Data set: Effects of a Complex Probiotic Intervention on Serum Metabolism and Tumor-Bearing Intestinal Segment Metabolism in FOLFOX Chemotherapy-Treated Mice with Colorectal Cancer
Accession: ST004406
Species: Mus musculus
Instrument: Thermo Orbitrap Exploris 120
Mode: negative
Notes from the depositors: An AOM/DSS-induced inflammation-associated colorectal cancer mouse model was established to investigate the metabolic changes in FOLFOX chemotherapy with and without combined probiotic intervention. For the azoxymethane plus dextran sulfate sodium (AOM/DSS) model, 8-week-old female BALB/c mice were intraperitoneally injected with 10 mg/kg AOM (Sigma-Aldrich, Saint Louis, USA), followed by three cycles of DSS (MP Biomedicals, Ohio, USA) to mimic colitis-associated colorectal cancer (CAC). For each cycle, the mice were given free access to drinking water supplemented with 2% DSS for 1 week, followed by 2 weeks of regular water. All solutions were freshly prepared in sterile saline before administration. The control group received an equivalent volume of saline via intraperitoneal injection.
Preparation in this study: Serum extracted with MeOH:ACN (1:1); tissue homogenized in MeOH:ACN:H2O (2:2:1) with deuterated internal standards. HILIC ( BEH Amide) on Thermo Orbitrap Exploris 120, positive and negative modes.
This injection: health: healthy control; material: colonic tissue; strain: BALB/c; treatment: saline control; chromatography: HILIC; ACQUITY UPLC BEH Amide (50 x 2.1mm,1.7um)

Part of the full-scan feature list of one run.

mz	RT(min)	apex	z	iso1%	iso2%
182.031	3.38	3.1e5	-	-	-
712.931	3.38	3.0e5	-	-	-
198.049	3.38	2.3e5	-	-	-
217.011	3.38	2.3e5	-	-	-
798.900	3.38	2.0e5	-	-	-
147.946	3.38	2.0e5	-	-	-
652.436	3.38	2.0e5	-	-	-
329.987	3.38	1.9e5	-	-	-
839.902	3.38	1.7e5	-	-	-
233.029	3.38	1.4e5	-	-	-
72.993	3.38	1.4e5	-	-	-
746.420	3.38	1.3e5	-	-	-
220.118	3.39	9.8e5	-	-	-
316.042	3.39	7.9e5	-	-	-
131.046	3.39	7.8e5	-	-	-
704.916	3.39	7.3e5	-	-	-
504.969	3.39	6.3e5	-	-	-
524.965	3.39	5.8e5	-	-	-
129.019	3.39	5.2e5	-	-	-
101.980	3.39	4.9e5	-	-	-
599.454	3.39	3.3e5	2	61	-
135.970	3.39	2.2e5	-	-	-
112.985	3.39	2.1e5	-	-	-
775.929	3.39	1.8e5	-	-	-
764.935	3.39	1.7e5	-	-	-
253.022	3.39	1.3e5	-	-	-
610.933	3.40	6.5e5	-	-	-
146.082	3.40	2.9e5	-	-	-
716.897	3.40	2.7e5	-	-	-
483.964	3.40	2.6e5	-	-	-
85.029	3.40	2.0e5	-	-	-
611.435	3.40	1.9e5	-	-	-
724.914	3.40	1.7e5	-	-	-
532.981	3.41	1.8e6	-	-	-
450.978	3.41	1.6e6	-	-	-
368.975	3.41	1.1e6	-	-	-
516.950	3.41	1.1e6	1	12	-
622.914	3.41	7.1e5	-	-	-
142.995	3.41	4.4e5	-	-	-
663.915	3.41	3.6e5	-	-	-
528.930	3.41	3.6e5	-	-	-
540.911	3.41	3.3e5	-	-	-
352.944	3.41	2.7e5	-	-	-
548.927	3.41	2.6e5	-	-	-
728.877	3.41	2.6e5	-	-	-
810.881	3.41	2.4e5	-	-	-
475.948	3.41	2.0e5	-	-	-
570.433	3.41	1.7e5	-	-	-
683.910	3.41	1.6e5	-	-	-
100.985	3.41	1.6e5	-	-	-
560.907	3.41	1.6e5	-	-	-
517.451	3.41	1.6e5	2	83	-
593.893	3.41	1.5e5	-	-	-
474.939	3.41	1.5e5	-	-	-
487.929	3.41	1.4e5	-	-	-
916.843	3.41	1.3e5	-	-	-
271.021	3.41	1.3e5	-	-	-
598.952	3.42	1.6e6	1	12	-
557.951	3.42	8.1e5	-	-	-
286.973	3.42	6.7e5	-	-	-
638.945	3.42	5.9e5	-	-	-
577.946	3.42	5.6e5	-	-	-
569.932	3.42	5.4e5	-	-	-
434.947	3.42	5.3e5	-	-	-
720.949	3.42	4.0e5	-	-	-
630.929	3.42	4.0e5	-	-	-
204.970	3.42	3.8e5	-	-	-
581.912	3.42	3.1e5	-	-	-
556.942	3.42	2.6e5	-	-	-
675.895	3.42	2.4e5	-	-	-
757.898	3.42	2.2e5	-	-	-
495.944	3.42	2.1e5	-	-	-
558.452	3.42	2.1e5	-	-	-
826.911	3.42	2.0e5	-	-	-
634.894	3.42	1.8e5	-	-	-
578.449	3.42	1.6e5	-	-	-
270.941	3.42	1.3e5	-	-	-
144.975	3.42	1.3e5	-	-	-
121.029	3.43	7.3e5	-	-	-
536.946	3.43	4.8e5	-	-	-
589.928	3.43	3.5e5	-	-	-
249.996	3.43	3.5e5	-	-	-
505.471	3.43	2.0e5	-	-	-
892.883	3.43	1.9e5	1	52	-
463.968	3.43	1.4e5	-	-	-
202.083	3.43	1.4e5	-	-	-
525.467	3.43	1.3e5	-	-	-
651.934	3.44	5.4e5	-	-	-
642.910	3.44	2.3e5	-	-	-
232.093	3.44	2.2e5	-	-	-
662.906	3.44	1.6e5	-	-	-
601.906	3.44	1.5e5	-	-	-
442.028	3.44	1.4e5	-	-	-
758.889	3.44	1.4e5	-	-	-
156.027	3.45	1.1e6	-	-	-
402.035	3.45	3.1e5	-	-	-
320.033	3.45	2.8e5	-	-	-
360.025	3.45	2.1e5	-	-	-
744.909	3.45	2.1e5	-	-	-
238.030	3.45	2.0e5	-	-	-
